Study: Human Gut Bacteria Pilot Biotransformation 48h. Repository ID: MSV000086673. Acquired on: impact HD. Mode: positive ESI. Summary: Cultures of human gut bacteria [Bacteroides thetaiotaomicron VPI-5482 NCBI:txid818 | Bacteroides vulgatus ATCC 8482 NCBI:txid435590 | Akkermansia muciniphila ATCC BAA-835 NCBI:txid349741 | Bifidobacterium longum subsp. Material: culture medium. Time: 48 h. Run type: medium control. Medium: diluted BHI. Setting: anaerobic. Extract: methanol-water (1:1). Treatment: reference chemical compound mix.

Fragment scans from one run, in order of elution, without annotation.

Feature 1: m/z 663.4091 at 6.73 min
663.410	100
495.266	15
551.331	12
607.392	9
607.347	7
552.336	5
439.205	4
608.388	4
496.270	4
608.352	3
279.156	3
107.970	3
440.202	3

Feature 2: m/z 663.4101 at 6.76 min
663.412	100
495.268	20
551.332	18
184.888	13
608.401	8
552.324	8
496.266	7
607.365	6
439.219	6
519.266	5
523.475	5
661.496	5
440.213	4
497.269	4
284.820	3
407.242	3
154.089	3
419.204	3

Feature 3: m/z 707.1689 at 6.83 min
707.168	100
357.082	9
285.012	7
355.076	6
223.064	6
184.887	5
299.073	5
346.796	5
225.065	5
373.097	5
301.054	4
297.086	4
374.098	4
281.071	4
495.270	3
309.131	3
287.009	3
337.118	3

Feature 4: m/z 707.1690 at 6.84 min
707.170	100
356.072	10
355.072	9
371.101	9
299.070	8
223.068	8
357.069	8
301.065	7
107.966	6
361.027	6
300.068	5
359.028	4
446.121	3
225.042	3
607.395	3
204.923	3
132.104	3
287.007	3

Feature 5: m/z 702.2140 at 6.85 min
355.072	100
359.031	55
299.064	52
223.065	49
356.071	42
285.011	29
429.091	26
371.102	26
167.057	20
357.070	19
225.046	18
281.049	17
361.030	17
107.967	17
224.066	16
372.100	15
176.067	13
360.031	12

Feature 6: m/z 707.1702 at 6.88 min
707.168	100
355.069	11
357.066	8
224.060	6
356.073	6
299.058	6
285.012	5
373.092	5
300.061	4
495.272	4
284.814	4
360.033	4
282.822	4
301.060	4
237.111	4
361.026	4
432.097	4
433.092	3

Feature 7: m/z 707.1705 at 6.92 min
707.169	100
284.813	15
301.062	13
184.888	11
355.070	11
357.068	9
225.050	7
299.060	7
356.072	7
360.026	6
107.967	5
170.051	5
429.097	5
346.930	5

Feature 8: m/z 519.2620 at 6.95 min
519.262	100
517.388	5
184.888	3
107.969	3
209.943	3

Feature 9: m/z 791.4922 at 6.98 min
791.493	100
735.432	6
551.324	4
607.386	3
664.456	3
107.966	3
124.086	2
608.390	2
184.892	2
269.863	2
209.945	2
663.447	1
432.766	1
495.265	1
176.067	1

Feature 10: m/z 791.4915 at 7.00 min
791.492	100
735.436	5
607.395	3
663.451	3
495.276	3
551.329	2
608.394	2
552.332	2
736.434	2
284.817	2
184.889	1
664.471	1
162.908	1
124.085	1
369.796	1
107.968	1
425.214	1
132.103	1

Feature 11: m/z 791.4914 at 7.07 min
791.495	100
663.450	5
608.393	4
124.088	4
735.427	4
551.330	3
104.993	3
132.103	3
609.392	3
107.966	2
664.463	2
346.786	2
519.265	2
736.425	2
184.889	2
495.263	2
125.089	2
435.221	2

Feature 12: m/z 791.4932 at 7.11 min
791.492	100
663.454	15
607.386	12
495.258	12
284.816	9
132.106	9
551.333	9
608.405	8
552.338	6
121.027	5
184.890	5
271.117	5
123.039	5
196.996	5
178.901	5

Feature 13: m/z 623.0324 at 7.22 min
623.032	100
540.006	83
477.990	32
558.016	27
393.970	20
475.994	19
455.986	14
413.978	13
541.008	11
415.973	8
351.964	7
457.982	5
331.952	4
395.969	4
353.955	4

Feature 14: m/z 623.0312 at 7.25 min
623.032	100
540.006	78
558.015	33
477.988	28
475.992	17
455.987	15
415.973	14
541.008	11
393.971	10
413.977	10
331.956	10
351.961	6
559.019	5
354.945	4
311.951	4
107.966	4

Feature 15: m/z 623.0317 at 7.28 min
623.031	100
540.006	98
558.015	35
477.991	33
475.993	19
455.987	17
415.973	14
393.972	11
413.977	11
541.010	11
331.954	8
351.967	8
289.949	6
353.958	6
411.982	5
559.022	4

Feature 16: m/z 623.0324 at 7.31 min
540.005	100
623.032	97
477.990	41
558.016	36
455.987	26
393.972	23
475.992	23
413.977	15
331.955	15
541.009	13
415.975	11
333.951	7
351.961	7
559.017	6
457.982	6
289.944	5
391.975	5
284.815	5

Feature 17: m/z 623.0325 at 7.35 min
623.033	100
540.005	96
558.017	35
477.989	32
455.985	23
393.971	20
415.972	14
475.991	13
413.976	11
541.012	10
289.944	9
478.987	8
331.954	8
559.023	7
291.939	6
351.961	5
373.965	5
269.940	5

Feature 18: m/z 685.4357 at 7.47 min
685.436	100

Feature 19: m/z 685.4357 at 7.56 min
685.437	100
647.362	1

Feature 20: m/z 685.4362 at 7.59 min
685.436	100
647.365	1

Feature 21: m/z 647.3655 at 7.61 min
647.365	100
184.893	7
107.966	7
645.529	5
181.081	4
197.083	4
645.361	4
609.301	4
295.152	4
363.243	3
237.041	3

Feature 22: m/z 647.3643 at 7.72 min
647.364	100
608.416	6
184.891	3
123.041	3
645.339	2
237.106	2
261.148	2
587.569	2
162.047	2
559.524	2
337.107	2
609.435	2

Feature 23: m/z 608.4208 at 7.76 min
608.421	100
176.068	9
520.268	9
184.890	6
605.416	5
196.989	4
237.114	4
124.045	4

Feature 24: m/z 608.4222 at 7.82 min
608.420	100
184.887	4
176.066	4
123.040	3
107.969	3
407.207	2
221.110	2
605.412	2
267.118	2
195.103	2
181.083	2

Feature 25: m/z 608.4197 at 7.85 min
608.422	100
176.067	11
123.044	4
107.965	3
605.433	3
520.256	3
520.478	2
579.923	2
343.223	2
337.121	2
195.102	2
309.166	2
311.031	2
606.364	2

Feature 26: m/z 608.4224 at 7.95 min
608.420	100
605.427	7
176.066	6
123.044	6
329.156	6
71.988	6
349.158	5
605.387	5
177.085	5
311.153	5
385.218	5
437.191	5
196.994	5
431.277	4
579.918	4

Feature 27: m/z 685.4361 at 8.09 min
685.435	100

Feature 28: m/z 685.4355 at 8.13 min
685.436	100

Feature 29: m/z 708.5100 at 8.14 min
607.390	100
551.329	88
663.453	72
495.271	70
608.395	36
552.331	32
664.453	22
439.204	15
609.392	15
496.271	15
176.065	14
553.339	8
665.457	8
123.043	8
497.267	6
184.891	6
107.966	6
137.058	5

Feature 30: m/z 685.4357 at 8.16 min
685.436	100

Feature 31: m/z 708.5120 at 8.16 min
607.391	100
551.330	98
495.265	86
663.454	76
608.395	49
552.331	37
664.460	37
496.268	24
176.066	17
439.206	16
553.341	11
609.400	9
705.466	9
196.994	7
665.467	7
666.457	7
281.970	6
107.971	6

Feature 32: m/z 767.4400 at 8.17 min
685.437	100
686.438	41
102.128	34
687.442	7
104.992	3
107.970	2

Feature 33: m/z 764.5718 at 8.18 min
685.435	100
102.128	49
686.435	23
687.448	6
101.070	4
703.454	3
103.132	3
100.114	3
761.437	3

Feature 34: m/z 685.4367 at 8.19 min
685.437	100

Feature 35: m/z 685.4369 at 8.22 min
685.437	100

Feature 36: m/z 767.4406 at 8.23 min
685.437	100
686.440	38
102.129	29
687.440	11
103.131	3
765.425	2

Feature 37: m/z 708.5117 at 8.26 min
607.391	100
495.266	90
551.328	78
663.453	70
664.456	45
608.398	43
496.271	40
552.335	39
665.461	12
609.394	12
439.202	8
440.201	6
705.368	6
104.992	6
295.152	5
497.270	5
553.332	5
237.106	4

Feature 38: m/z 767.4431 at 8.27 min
685.435	100
686.441	42
102.128	27
687.441	8
103.131	3
104.992	2

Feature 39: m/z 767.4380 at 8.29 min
685.436	100
686.439	37
102.128	27
687.443	10
101.072	2

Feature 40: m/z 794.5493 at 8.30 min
607.390	100
663.453	82
551.329	78
664.456	44
608.395	41
495.266	40
552.334	27
132.138	26
132.102	24
496.270	16
609.396	12
665.459	10
130.161	10
86.098	10
133.105	7
133.140	5
132.987	5
137.107	5

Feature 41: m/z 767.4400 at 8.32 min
685.436	100
686.440	43
102.128	26
687.443	10
103.131	2

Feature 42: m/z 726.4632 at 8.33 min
685.437	100
686.440	49
687.443	12

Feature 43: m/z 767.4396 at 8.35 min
685.436	100
686.439	38
102.128	24
687.444	9

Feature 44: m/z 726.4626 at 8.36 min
685.437	100
686.440	47
687.444	11

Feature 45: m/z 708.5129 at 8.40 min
551.330	100
607.392	79
663.455	65
495.265	53
552.330	41
664.455	33
608.395	31
496.272	19
439.200	8
609.405	8
665.451	7
123.042	6
237.110	5
107.968	5
367.164	5
440.206	4
149.023	4

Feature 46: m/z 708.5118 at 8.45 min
551.330	100
607.392	96
663.455	96
495.268	76
664.458	48
608.395	40
552.331	37
496.274	13
665.451	11
439.220	11
196.993	9
553.335	7
193.087	7
497.268	7
705.398	6
705.505	6
708.519	6
359.168	6

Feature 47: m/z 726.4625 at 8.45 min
685.436	100
686.440	47
687.443	11

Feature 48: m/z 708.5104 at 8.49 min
551.330	100
607.392	78
495.268	55
663.461	42
664.456	38
608.395	31
552.331	25
496.265	15
439.200	12
609.392	10
176.066	9
705.377	6
665.462	5
705.501	5
196.995	5
459.209	5
123.044	4
705.442	4

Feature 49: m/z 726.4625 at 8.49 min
685.436	100
686.439	47
687.443	11

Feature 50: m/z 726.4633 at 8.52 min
685.437	100
686.440	48
687.443	11

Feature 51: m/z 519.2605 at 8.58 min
519.263	100
176.067	7
251.128	4
162.052	4
517.350	4
517.230	3
437.185	3
123.041	3
517.394	2

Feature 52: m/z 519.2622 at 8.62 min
519.265	100
517.372	9
176.063	5
209.078	4
255.123	4
197.076	3
193.082	3
403.311	3
253.114	3
279.118	2
437.209	2
237.112	2

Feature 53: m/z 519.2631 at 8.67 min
519.263	100
176.065	6
517.375	5
137.057	4
237.111	4
221.126	3
215.063	3
123.041	3
295.160	3
263.119	2
209.084	2

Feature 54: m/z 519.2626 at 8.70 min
519.262	100
176.069	7
517.349	5
179.068	3
437.218	3
517.181	3
517.392	3
339.130	3
372.163	3

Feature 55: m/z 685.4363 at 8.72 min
685.436	100

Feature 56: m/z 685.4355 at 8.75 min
685.436	100

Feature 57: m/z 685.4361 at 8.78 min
685.436	100

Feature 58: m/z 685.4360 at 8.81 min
685.437	100

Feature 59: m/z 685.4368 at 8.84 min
685.436	100

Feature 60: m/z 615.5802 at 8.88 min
615.580	100
613.454	3
245.080	3
123.043	2
197.083	2
613.542	2
295.154	2
269.138	2
